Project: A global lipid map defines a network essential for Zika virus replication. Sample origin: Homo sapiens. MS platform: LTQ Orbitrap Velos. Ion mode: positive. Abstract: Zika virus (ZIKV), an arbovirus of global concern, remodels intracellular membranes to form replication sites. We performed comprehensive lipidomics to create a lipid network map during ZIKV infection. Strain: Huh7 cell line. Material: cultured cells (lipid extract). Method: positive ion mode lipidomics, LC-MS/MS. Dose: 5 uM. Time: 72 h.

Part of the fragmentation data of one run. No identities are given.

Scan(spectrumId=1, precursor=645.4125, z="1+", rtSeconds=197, m_z=[419.485, 442.852, 521.518, 533.385, 534.045, 585.060, 587.208, 590.312, 607.186, 608.811, 626.762, 627.417, 628.560, 645.406], rel=[17, 57, 15, 47, 42, 46, 30, 16, 30, 37, 14, 98, 100, 23])

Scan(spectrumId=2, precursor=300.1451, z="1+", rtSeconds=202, m_z=[142.003, 148.999, 194.179, 212.163, 226.275, 232.997, 236.106, 240.257, 241.985, 243.071, 244.809, 268.112, 282.234, 283.197], rel=[3, 3, 3, 11, 4, 3, 8, 3, 4, 4, 4, 7, 100, 37])

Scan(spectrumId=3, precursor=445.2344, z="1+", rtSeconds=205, m_z=[111.036, 113.060, 128.954, 155.072, 173.081, 217.108, 245.072, 257.074, 275.084, 300.145, 325.119, 341.016, 359.030, 368.353], rel=[19, 48, 22, 39, 56, 35, 19, 100, 34, 30, 19, 35, 40, 18])

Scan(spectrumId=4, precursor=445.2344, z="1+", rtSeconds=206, m_z=[217.172, 255.190, 257.172, 315.191, 345.226, 386.984, 401.209, 409.055, 419.186, 426.653, 427.296, 428.272, 429.133, 436.805], rel=[12, 5, 5, 6, 6, 5, 8, 5, 5, 10, 13, 10, 100, 14])

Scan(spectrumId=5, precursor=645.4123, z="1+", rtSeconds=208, m_z=[339.042, 413.352, 429.120, 523.562, 529.141, 585.007, 586.516, 589.604, 608.648, 626.727, 627.444, 628.565, 633.086, 633.981], rel=[24, 27, 44, 70, 34, 46, 26, 22, 30, 35, 100, 73, 23, 21])

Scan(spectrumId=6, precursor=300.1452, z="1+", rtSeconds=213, m_z=[72.077, 82.979, 103.085, 106.132, 109.121, 138.093, 194.058, 240.236, 255.115, 259.014, 265.134, 268.251, 282.336, 283.153], rel=[11, 9, 11, 18, 9, 8, 55, 8, 12, 12, 13, 30, 100, 63])

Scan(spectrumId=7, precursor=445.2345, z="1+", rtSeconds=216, m_z=[155.027, 173.022, 211.144, 217.107, 255.161, 317.230, 345.268, 385.242, 387.291, 401.292, 427.236, 428.324, 429.162, 436.809], rel=[21, 24, 17, 41, 45, 15, 29, 12, 13, 33, 44, 21, 100, 19])

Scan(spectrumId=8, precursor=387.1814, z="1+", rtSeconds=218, m_z=[96.984, 105.007, 109.007, 119.000, 126.953, 137.006, 144.929, 233.052, 245.073, 263.072, 265.088, 281.046, 369.204], rel=[5, 100, 3, 8, 16, 3, 4, 5, 5, 18, 10, 45, 3])

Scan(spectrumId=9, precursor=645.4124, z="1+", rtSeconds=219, m_z=[503.782, 530.063, 547.193, 560.810, 585.131, 586.349, 587.208, 590.230, 601.017, 607.202, 609.216, 610.071, 627.451, 628.464], rel=[68, 22, 22, 29, 52, 38, 30, 38, 20, 22, 54, 25, 91, 100])

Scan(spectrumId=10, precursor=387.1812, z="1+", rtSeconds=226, m_z=[97.009, 105.012, 109.013, 118.988, 127.004, 136.991, 145.029, 233.052, 245.050, 263.074, 265.090, 281.086, 369.244], rel=[4, 100, 3, 8, 15, 2, 3, 6, 5, 17, 10, 46, 4])

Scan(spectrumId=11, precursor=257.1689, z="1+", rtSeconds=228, m_z=[88.121, 93.057, 128.991, 143.126, 170.035, 175.115, 195.061, 197.026, 213.084, 222.093, 229.265, 230.096, 239.221, 240.119], rel=[14, 19, 11, 15, 100, 37, 11, 13, 15, 14, 42, 9, 73, 40])

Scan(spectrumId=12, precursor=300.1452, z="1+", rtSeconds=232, m_z=[106.019, 149.074, 183.992, 210.080, 212.141, 213.077, 225.874, 230.953, 256.231, 258.148, 272.215, 273.292, 282.200, 283.109], rel=[6, 3, 4, 4, 4, 7, 8, 4, 5, 5, 5, 14, 100, 25])

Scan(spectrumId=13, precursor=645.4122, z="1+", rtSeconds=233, m_z=[355.285, 490.809, 497.880, 529.159, 531.899, 550.449, 561.018, 585.272, 587.039, 609.484, 624.999, 626.217, 627.395, 628.396], rel=[14, 22, 30, 15, 34, 13, 12, 20, 43, 13, 12, 23, 52, 100])

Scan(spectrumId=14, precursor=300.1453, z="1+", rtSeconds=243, m_z=[128.106, 200.179, 217.993, 239.294, 239.989, 242.000, 255.320, 257.283, 258.085, 264.221, 268.252, 276.951, 282.275, 283.208], rel=[2, 3, 7, 3, 9, 7, 8, 3, 6, 7, 8, 3, 100, 29])

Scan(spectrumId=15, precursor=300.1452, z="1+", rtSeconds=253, m_z=[88.102, 106.109, 111.083, 171.932, 202.190, 240.215, 240.995, 242.199, 254.310, 255.166, 264.232, 277.262, 282.231, 283.117], rel=[3, 10, 5, 3, 5, 9, 6, 15, 9, 10, 5, 4, 100, 31])

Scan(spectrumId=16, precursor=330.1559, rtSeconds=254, m_z=[145.098, 186.160, 245.003, 254.142, 258.137, 268.328, 270.118, 273.044, 284.244, 285.046, 287.175, 294.043, 311.230, 313.353], rel=[23, 100, 18, 27, 26, 20, 44, 22, 20, 21, 18, 31, 39, 62])

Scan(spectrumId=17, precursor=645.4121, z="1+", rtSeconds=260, m_z=[302.363, 373.110, 426.206, 448.343, 513.359, 532.034, 562.971, 564.438, 585.109, 587.309, 602.179, 627.410, 628.433, 629.341], rel=[20, 25, 21, 42, 27, 34, 14, 46, 36, 30, 15, 58, 100, 14])

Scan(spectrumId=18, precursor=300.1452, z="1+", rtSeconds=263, m_z=[128.144, 193.110, 213.221, 218.114, 228.289, 237.184, 242.021, 254.292, 255.177, 259.022, 264.281, 268.240, 282.305, 283.283], rel=[4, 5, 3, 10, 7, 3, 7, 9, 6, 4, 4, 6, 100, 20])

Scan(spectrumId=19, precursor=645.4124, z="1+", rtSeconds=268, m_z=[357.234, 428.750, 460.539, 492.814, 529.387, 534.827, 560.357, 564.297, 585.052, 587.184, 608.538, 609.556, 627.612, 628.600], rel=[31, 17, 24, 30, 24, 71, 21, 23, 18, 36, 26, 23, 66, 100])

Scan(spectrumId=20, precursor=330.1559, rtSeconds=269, m_z=[145.089, 186.061, 229.066, 243.065, 248.143, 252.120, 258.289, 270.085, 270.920, 285.201, 295.184, 311.344, 312.218, 313.215], rel=[28, 67, 18, 11, 24, 11, 26, 31, 13, 43, 26, 24, 100, 17])

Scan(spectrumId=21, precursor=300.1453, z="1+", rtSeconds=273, m_z=[106.048, 193.065, 226.217, 234.907, 236.184, 240.177, 240.975, 242.102, 253.240, 254.295, 258.138, 265.222, 282.219, 283.218], rel=[6, 32, 5, 6, 6, 15, 5, 4, 4, 24, 8, 4, 100, 24])

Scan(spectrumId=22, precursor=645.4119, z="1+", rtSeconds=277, m_z=[518.418, 528.031, 529.003, 546.955, 547.707, 569.290, 573.310, 585.199, 586.124, 587.294, 601.036, 609.337, 627.563, 628.617], rel=[24, 19, 18, 34, 22, 17, 19, 24, 35, 64, 26, 22, 78, 100])

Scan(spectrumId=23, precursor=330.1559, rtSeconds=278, m_z=[130.092, 145.182, 178.172, 186.153, 187.128, 213.252, 258.178, 270.266, 272.112, 284.256, 293.944, 312.351, 313.186, 313.950], rel=[25, 25, 32, 78, 29, 24, 18, 53, 29, 22, 21, 100, 60, 20])

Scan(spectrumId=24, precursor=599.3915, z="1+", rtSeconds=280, m_z=[184.154, 216.113, 298.197, 302.228, 385.363, 416.243, 467.445, 499.457, 539.223, 541.242, 542.169, 581.375, 582.365, 590.901], rel=[46, 27, 100, 15, 43, 12, 18, 49, 11, 13, 6, 10, 12, 15])

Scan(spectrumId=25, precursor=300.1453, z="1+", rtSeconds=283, m_z=[93.015, 180.810, 200.107, 208.187, 222.213, 225.275, 240.196, 241.219, 242.144, 254.241, 258.930, 268.205, 282.281, 283.275], rel=[3, 3, 4, 4, 3, 3, 3, 7, 5, 46, 4, 10, 100, 13])

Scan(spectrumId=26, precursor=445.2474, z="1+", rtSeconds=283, m_z=[106.845, 128.955, 159.016, 206.047, 240.232, 254.724, 300.147, 313.108, 341.018, 354.745, 359.032, 360.913, 445.242], rel=[9, 16, 10, 27, 18, 10, 36, 9, 29, 9, 23, 11, 100])

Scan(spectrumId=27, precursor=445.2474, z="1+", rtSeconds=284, m_z=[240.239, 300.258, 325.344, 333.225, 363.016, 369.357, 385.337, 387.248, 392.871, 404.115, 427.370, 428.485, 429.132, 436.867], rel=[4, 4, 4, 9, 4, 4, 8, 15, 4, 5, 20, 22, 100, 19])

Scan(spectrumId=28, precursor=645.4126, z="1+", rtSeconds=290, m_z=[477.010, 502.812, 529.176, 531.453, 547.419, 563.092, 585.205, 586.472, 587.294, 588.208, 609.217, 627.812, 628.668, 637.570], rel=[21, 24, 45, 69, 21, 19, 19, 19, 23, 39, 21, 47, 100, 22])

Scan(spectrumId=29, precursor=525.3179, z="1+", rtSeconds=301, m_z=[199.196, 360.667, 438.338, 457.297, 458.348, 465.059, 467.098, 467.974, 469.120, 481.092, 484.799, 507.320, 508.193, 516.554], rel=[5, 3, 4, 100, 7, 3, 9, 5, 28, 4, 4, 7, 10, 16])

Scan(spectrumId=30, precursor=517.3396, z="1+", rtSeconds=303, m_z=[324.166, 332.353, 357.201, 399.019, 401.014, 433.806, 449.416, 457.173, 458.413, 459.212, 460.157, 481.103, 499.691, 500.434], rel=[26, 18, 20, 25, 16, 16, 54, 100, 17, 30, 17, 18, 73, 49])

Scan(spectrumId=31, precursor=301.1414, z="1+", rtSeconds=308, m_z=[106.065, 240.233, 301.144], rel=[1, 29, 100])

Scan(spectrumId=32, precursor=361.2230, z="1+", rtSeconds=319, m_z=[118.915, 128.954, 129.019, 154.904, 185.082, 186.058, 192.790, 217.859, 220.973, 249.026, 315.227], rel=[7, 13, 100, 6, 58, 6, 7, 8, 11, 19, 7])

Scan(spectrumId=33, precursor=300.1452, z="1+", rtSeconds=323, m_z=[93.093, 185.162, 200.090, 213.073, 240.088, 240.881, 254.200, 256.066, 257.261, 265.270, 273.277, 273.998, 282.226, 283.218], rel=[6, 6, 8, 11, 13, 5, 5, 10, 7, 4, 5, 4, 100, 35])

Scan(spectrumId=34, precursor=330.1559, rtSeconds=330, m_z=[145.127, 186.125, 229.240, 230.221, 252.963, 270.204, 272.147, 272.890, 285.278, 288.859, 294.263, 311.348, 312.337, 313.271], rel=[9, 19, 9, 15, 12, 19, 21, 9, 10, 9, 22, 21, 100, 27])

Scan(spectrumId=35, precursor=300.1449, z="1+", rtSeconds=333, m_z=[127.043, 201.078, 212.193, 236.262, 241.196, 242.113, 255.286, 258.220, 259.146, 265.272, 268.246, 271.341, 282.276, 283.204], rel=[6, 13, 6, 20, 20, 6, 10, 11, 6, 12, 20, 5, 100, 23])

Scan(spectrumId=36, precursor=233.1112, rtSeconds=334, m_z=[117.157, 123.003, 135.105, 137.099, 149.127, 151.162, 173.085, 175.038, 177.149, 186.985, 190.962, 192.125, 213.256], rel=[22, 87, 60, 10, 26, 79, 19, 100, 30, 34, 37, 20, 35])

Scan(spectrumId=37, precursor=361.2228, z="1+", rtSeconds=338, m_z=[121.100, 129.019, 139.004, 148.813, 157.013, 185.081, 207.247, 220.970, 230.133, 231.011, 242.233, 249.026, 263.975, 305.091], rel=[5, 100, 5, 5, 9, 56, 6, 6, 5, 7, 5, 18, 5, 6])

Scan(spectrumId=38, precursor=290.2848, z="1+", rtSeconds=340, m_z=[81.005, 122.052, 161.106, 173.181, 202.151, 230.260, 231.757, 243.248, 248.945, 249.987, 254.261, 263.013, 272.201, 273.206], rel=[25, 21, 18, 24, 96, 21, 28, 31, 41, 18, 70, 27, 100, 82])

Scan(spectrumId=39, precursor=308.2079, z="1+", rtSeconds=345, m_z=[73.063, 102.054, 129.054, 143.085, 144.092, 171.084, 176.037, 176.784, 189.148, 218.086, 290.187], rel=[3, 13, 50, 3, 3, 59, 100, 2, 2, 77, 8])

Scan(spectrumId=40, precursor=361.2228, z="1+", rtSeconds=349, m_z=[128.954, 129.019, 129.847, 132.139, 139.003, 157.016, 184.144, 185.081, 207.083, 220.970, 239.103, 249.025, 319.012, 320.021], rel=[5, 100, 6, 7, 11, 6, 6, 51, 5, 12, 6, 28, 8, 7])

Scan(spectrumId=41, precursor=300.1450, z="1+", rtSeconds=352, m_z=[152.138, 169.131, 201.243, 212.086, 213.199, 215.180, 242.285, 255.262, 258.996, 269.150, 270.230, 272.208, 282.225, 283.227], rel=[6, 8, 7, 4, 6, 6, 6, 6, 12, 7, 8, 6, 100, 29])

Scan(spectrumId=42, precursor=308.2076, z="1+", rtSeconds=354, m_z=[102.073, 115.094, 117.073, 129.073, 133.105, 135.084, 143.089, 171.121, 176.111, 218.158, 308.208], rel=[7, 8, 2, 100, 7, 4, 12, 80, 20, 6, 26])

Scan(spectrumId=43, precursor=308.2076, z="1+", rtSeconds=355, m_z=[73.096, 102.040, 115.117, 129.066, 143.153, 144.151, 171.113, 176.049, 218.126, 218.873, 290.234], rel=[3, 13, 2, 49, 4, 4, 71, 100, 91, 5, 11])

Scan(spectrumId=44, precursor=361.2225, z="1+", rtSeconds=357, m_z=[91.122, 125.994, 128.954, 129.019, 185.081, 219.109, 220.972, 231.016, 232.800, 241.890, 249.025, 258.093, 272.204, 333.320], rel=[5, 5, 9, 100, 57, 4, 10, 9, 5, 5, 15, 6, 5, 6])

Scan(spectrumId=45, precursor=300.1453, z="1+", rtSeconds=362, m_z=[111.112, 124.964, 199.168, 209.158, 213.264, 229.239, 239.050, 244.863, 264.031, 270.284, 272.212, 273.333, 282.247, 283.277], rel=[6, 5, 5, 5, 7, 7, 4, 17, 14, 5, 10, 9, 100, 40])

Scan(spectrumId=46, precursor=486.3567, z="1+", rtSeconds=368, m_z=[133.085, 291.121, 315.256, 359.354, 360.312, 371.153, 399.220, 399.874, 427.170, 429.101, 432.332, 441.418, 468.378, 469.420], rel=[5, 7, 15, 16, 21, 28, 100, 6, 8, 24, 6, 70, 5, 15])

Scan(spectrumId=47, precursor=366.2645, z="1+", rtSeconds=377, m_z=[253.166, 278.228, 279.087, 306.124, 306.963, 310.365, 321.351, 322.233, 338.305, 338.981, 346.793, 348.262, 349.296, 349.984], rel=[10, 41, 89, 12, 13, 11, 12, 10, 15, 10, 10, 100, 59, 10])

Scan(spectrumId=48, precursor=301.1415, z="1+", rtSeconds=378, m_z=[245.080, 301.143], rel=[2, 100])

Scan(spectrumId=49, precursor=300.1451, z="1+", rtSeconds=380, m_z=[300.146, 300.207, 300.219, 300.249, 300.290, 300.327], rel=[100, 1, 1, 1, 16, 1])

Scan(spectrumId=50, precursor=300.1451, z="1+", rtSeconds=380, m_z=[83.072, 88.125, 93.085, 103.931, 106.100, 218.108, 241.072, 250.299, 257.921, 264.279, 268.308, 271.020, 273.275, 283.245], rel=[24, 23, 34, 32, 58, 33, 57, 39, 36, 47, 48, 63, 88, 100])

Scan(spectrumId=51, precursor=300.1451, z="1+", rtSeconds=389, m_z=[106.051, 121.120, 129.156, 144.138, 167.986, 181.125, 214.985, 236.150, 255.132, 264.274, 268.217, 273.308, 282.303, 283.206], rel=[5, 5, 6, 4, 5, 9, 6, 6, 5, 6, 4, 16, 100, 18])

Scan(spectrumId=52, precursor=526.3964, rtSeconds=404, m_z=[227.207, 385.320, 508.408, 509.402, 510.017], rel=[20, 43, 10, 100, 6])

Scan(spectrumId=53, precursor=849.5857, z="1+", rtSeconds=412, m_z=[577.922, 722.114, 731.477, 733.351, 747.498, 748.602, 763.486, 789.393, 790.321, 791.336, 792.383, 813.675, 814.397, 831.508], rel=[44, 33, 63, 45, 50, 40, 36, 30, 34, 56, 56, 46, 32, 100])

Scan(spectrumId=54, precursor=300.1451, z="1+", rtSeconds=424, m_z=[300.060, 300.146, 300.218, 300.290, 300.328], rel=[1, 100, 1, 12, 1])

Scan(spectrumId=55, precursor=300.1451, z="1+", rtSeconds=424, m_z=[111.081, 159.115, 212.132, 217.016, 226.116, 242.051, 258.183, 265.081, 282.335, 283.295], rel=[17, 4, 11, 2, 4, 8, 9, 2, 100, 21])

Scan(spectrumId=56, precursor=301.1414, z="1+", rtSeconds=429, m_z=[245.079, 301.143], rel=[1, 100])

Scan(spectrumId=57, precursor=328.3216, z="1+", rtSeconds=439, m_z=[88.113, 100.080, 117.089, 171.107, 184.147, 198.146, 228.236, 253.085, 260.188, 286.275, 296.329, 300.329, 310.319, 311.229], rel=[7, 6, 14, 4, 6, 6, 21, 8, 4, 5, 6, 7, 100, 29])

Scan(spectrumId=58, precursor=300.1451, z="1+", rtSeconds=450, m_z=[282.280, 300.146], rel=[3, 100])

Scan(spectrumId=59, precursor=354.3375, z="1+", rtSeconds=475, m_z=[211.195, 228.277, 268.251, 295.318, 297.043, 309.344, 310.346, 313.267, 316.233, 318.321, 319.309, 326.371, 336.342, 337.323], rel=[7, 6, 7, 31, 5, 12, 7, 12, 6, 16, 10, 9, 100, 38])

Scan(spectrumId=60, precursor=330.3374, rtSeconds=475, m_z=[145.105, 186.059, 330.338], rel=[1, 2, 100])

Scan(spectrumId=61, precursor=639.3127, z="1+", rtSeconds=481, m_z=[526.255, 527.225, 581.497, 582.357, 583.235, 584.034], rel=[4, 4, 15, 90, 100, 6])

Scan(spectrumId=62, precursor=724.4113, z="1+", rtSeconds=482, m_z=[498.374, 603.342, 608.253, 625.550, 626.629, 637.308, 638.449, 639.419, 664.451, 666.527, 675.072, 688.286, 706.543, 707.541], rel=[4, 3, 5, 3, 11, 100, 37, 7, 6, 7, 2, 5, 30, 68])

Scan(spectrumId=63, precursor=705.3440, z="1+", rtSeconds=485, m_z=[184.117, 228.993, 467.218, 589.059, 617.613, 645.421, 646.419, 647.372, 661.399, 669.225, 673.571, 687.633, 688.611, 697.023], rel=[14, 11, 10, 9, 10, 22, 100, 26, 11, 16, 31, 38, 15, 13])

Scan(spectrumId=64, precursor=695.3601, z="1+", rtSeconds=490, m_z=[308.175, 540.813, 552.682, 575.477, 579.405, 597.413, 610.507, 634.028, 635.291, 637.253, 653.464, 657.252, 678.555, 679.481], rel=[10, 14, 10, 5, 19, 9, 7, 5, 13, 17, 5, 10, 100, 5])

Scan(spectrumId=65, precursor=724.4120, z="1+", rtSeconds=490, m_z=[298.235, 446.054, 467.343, 517.484, 533.833, 574.419, 617.974, 637.361, 638.465, 665.335, 666.333, 675.106, 688.421, 707.562], rel=[17, 17, 28, 16, 28, 21, 16, 100, 53, 18, 27, 26, 19, 89])

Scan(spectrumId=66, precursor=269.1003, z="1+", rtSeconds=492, m_z=[109.127, 113.063, 117.042, 149.925, 154.070, 199.073, 205.194, 233.243, 233.871, 237.266, 240.102, 241.111, 242.026, 251.237], rel=[3, 3, 4, 5, 3, 3, 8, 7, 4, 5, 3, 10, 28, 100])

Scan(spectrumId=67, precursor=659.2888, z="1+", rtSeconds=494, m_z=[391.250, 394.184, 479.393, 543.112, 563.468, 598.181, 599.283, 601.184, 615.883, 623.384, 640.582, 641.676, 642.638, 649.444], rel=[25, 21, 24, 11, 15, 11, 30, 37, 19, 24, 25, 100, 67, 21])

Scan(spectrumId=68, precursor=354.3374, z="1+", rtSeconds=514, m_z=[103.063, 173.179, 220.148, 267.043, 285.147, 295.109, 296.903, 308.364, 309.322, 310.384, 312.232, 319.347, 327.403, 336.335], rel=[13, 6, 11, 16, 6, 23, 6, 9, 11, 9, 8, 5, 6, 100])

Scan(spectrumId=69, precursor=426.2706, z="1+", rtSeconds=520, m_z=[105.070, 106.073, 107.077, 147.081, 224.117, 226.131, 227.134, 252.147, 253.151, 302.163, 303.167, 330.194, 331.197], rel=[100, 71, 11, 2, 3, 5, 3, 4, 2, 5, 6, 6, 9])

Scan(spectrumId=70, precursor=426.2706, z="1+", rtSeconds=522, m_z=[105.067, 106.034, 225.077, 226.070, 227.084, 301.161, 302.129, 303.132, 303.780, 330.252, 331.223, 408.389, 409.408], rel=[8, 7, 14, 39, 22, 12, 82, 100, 7, 4, 9, 6, 3])

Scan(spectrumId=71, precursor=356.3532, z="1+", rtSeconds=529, m_z=[227.165, 229.205, 230.212, 267.286, 269.189, 320.296, 337.380, 338.335, 339.367], rel=[6, 5, 10, 5, 10, 7, 8, 100, 21])

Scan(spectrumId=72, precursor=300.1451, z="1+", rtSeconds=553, m_z=[88.073, 121.144, 156.083, 187.133, 191.065, 197.180, 228.253, 238.163, 240.271, 242.293, 243.258, 272.339, 281.126, 282.291], rel=[6, 5, 4, 4, 4, 5, 6, 5, 4, 9, 5, 7, 4, 100])

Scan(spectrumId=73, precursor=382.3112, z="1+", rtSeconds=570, m_z=[159.162, 173.196, 267.095, 290.942, 296.263, 300.205, 301.317, 323.398, 324.272, 325.398, 327.255, 363.368, 364.423, 365.396], rel=[13, 13, 7, 8, 9, 100, 28, 15, 8, 6, 23, 25, 87, 54])

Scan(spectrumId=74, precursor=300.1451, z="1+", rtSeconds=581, m_z=[67.027, 106.103, 146.121, 172.182, 185.795, 215.132, 241.998, 247.258, 254.261, 258.720, 268.304, 272.244, 273.331, 283.280], rel=[6, 39, 8, 30, 11, 16, 8, 14, 8, 17, 19, 17, 40, 100])

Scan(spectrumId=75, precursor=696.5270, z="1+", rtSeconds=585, m_z=[171.107, 227.175, 303.199, 309.226, 635.200, 660.297, 678.654, 679.605], rel=[46, 100, 3, 5, 3, 3, 3, 18])

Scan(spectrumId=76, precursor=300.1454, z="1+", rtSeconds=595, m_z=[84.082, 144.068, 166.161, 219.216, 230.224, 240.199, 242.074, 254.210, 254.876, 258.258, 265.305, 277.111, 282.291, 283.256], rel=[5, 7, 4, 4, 9, 7, 4, 3, 3, 3, 7, 2, 100, 44])

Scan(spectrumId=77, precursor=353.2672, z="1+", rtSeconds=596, m_z=[171.121, 172.125, 173.117, 174.119, 353.267], rel=[2, 2, 1, 1, 100])

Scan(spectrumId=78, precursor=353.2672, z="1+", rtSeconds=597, m_z=[171.136, 219.136, 220.220, 221.213, 227.257, 240.244, 261.285, 291.300, 293.159, 294.129, 295.275, 296.139, 325.405, 335.356], rel=[22, 19, 28, 8, 8, 11, 15, 8, 18, 12, 8, 9, 7, 100])

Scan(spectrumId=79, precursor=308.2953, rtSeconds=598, m_z=[101.974, 128.146, 128.963, 142.030, 170.175, 171.052, 176.071, 184.111, 212.157, 218.095, 245.278, 263.191, 290.144, 291.249], rel=[10, 4, 43, 6, 5, 50, 100, 4, 5, 58, 10, 5, 8, 9])

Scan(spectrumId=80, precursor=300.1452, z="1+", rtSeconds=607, m_z=[150.988, 175.019, 198.208, 199.083, 208.255, 214.934, 231.144, 238.244, 240.221, 242.017, 259.216, 268.244, 273.231, 282.300], rel=[4, 2, 7, 11, 6, 3, 3, 12, 6, 2, 7, 5, 4, 100])

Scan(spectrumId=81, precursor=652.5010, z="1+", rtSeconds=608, m_z=[171.047, 171.954, 227.157, 228.084, 309.278, 359.298, 594.605, 634.103, 634.889, 635.546], rel=[55, 2, 100, 8, 3, 2, 4, 5, 5, 25])

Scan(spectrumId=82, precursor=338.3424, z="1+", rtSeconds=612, m_z=[87.977, 97.079, 102.114, 193.186, 240.296, 250.090, 254.267, 265.318, 268.191, 303.265, 308.306, 320.352, 321.323, 322.055], rel=[37, 9, 7, 6, 7, 7, 9, 7, 7, 44, 20, 16, 100, 10])

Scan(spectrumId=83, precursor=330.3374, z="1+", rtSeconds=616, m_z=[312.407, 313.271], rel=[100, 20])

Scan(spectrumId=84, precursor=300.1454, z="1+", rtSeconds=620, m_z=[99.054, 159.061, 165.085, 200.084, 232.186, 240.215, 244.197, 255.295, 256.148, 265.173, 273.339, 281.190, 282.307, 283.281], rel=[4, 11, 5, 6, 5, 6, 6, 5, 4, 11, 10, 6, 100, 45])

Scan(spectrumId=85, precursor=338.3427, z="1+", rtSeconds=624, m_z=[87.985, 212.227, 226.228, 250.188, 254.263, 268.131, 278.295, 280.956, 282.168, 293.222, 303.358, 306.162, 320.247, 321.346], rel=[26, 9, 5, 7, 7, 6, 6, 4, 12, 7, 59, 6, 22, 100])

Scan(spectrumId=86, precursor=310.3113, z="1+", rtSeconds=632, m_z=[173.195, 176.199, 177.134, 178.138, 218.198, 222.133, 228.240, 229.292, 239.237, 265.292, 268.140, 275.305, 282.243, 293.348], rel=[5, 5, 4, 7, 3, 4, 100, 6, 3, 5, 3, 5, 3, 17])

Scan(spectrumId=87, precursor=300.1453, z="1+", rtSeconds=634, m_z=[110.987, 131.110, 194.215, 200.244, 227.263, 241.291, 242.136, 243.060, 245.006, 255.285, 265.174, 273.017, 282.227, 283.310], rel=[5, 10, 3, 2, 7, 11, 8, 2, 4, 5, 7, 6, 100, 28])

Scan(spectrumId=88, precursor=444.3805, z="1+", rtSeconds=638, m_z=[145.018, 145.104, 146.137, 176.994, 296.200, 300.147, 305.130, 311.294, 328.187, 343.142, 362.170, 384.251, 385.178, 386.186], rel=[33, 32, 19, 49, 28, 77, 21, 100, 50, 18, 59, 45, 45, 57])

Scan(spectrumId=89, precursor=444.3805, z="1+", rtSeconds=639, m_z=[311.378, 328.275, 358.802, 384.392, 385.391, 386.350, 402.197, 403.279, 421.087, 422.416, 426.320, 427.426, 429.186, 444.377], rel=[36, 27, 20, 100, 34, 18, 69, 85, 52, 18, 41, 92, 57, 23])

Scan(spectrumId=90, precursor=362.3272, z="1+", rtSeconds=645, m_z=[180.206, 185.067, 186.128, 242.913, 251.148, 259.117, 260.109, 275.225, 287.107, 288.221, 300.258, 325.915, 344.255, 345.256], rel=[3, 3, 3, 3, 2, 45, 100, 2, 3, 11, 3, 4, 17, 26])

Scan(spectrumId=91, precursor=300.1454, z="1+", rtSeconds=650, m_z=[82.934, 184.070, 212.847, 236.152, 240.174, 242.170, 254.254, 258.265, 264.233, 273.332, 281.339, 283.260, 283.950, 291.827], rel=[21, 25, 41, 13, 23, 20, 14, 78, 23, 20, 30, 100, 26, 33])
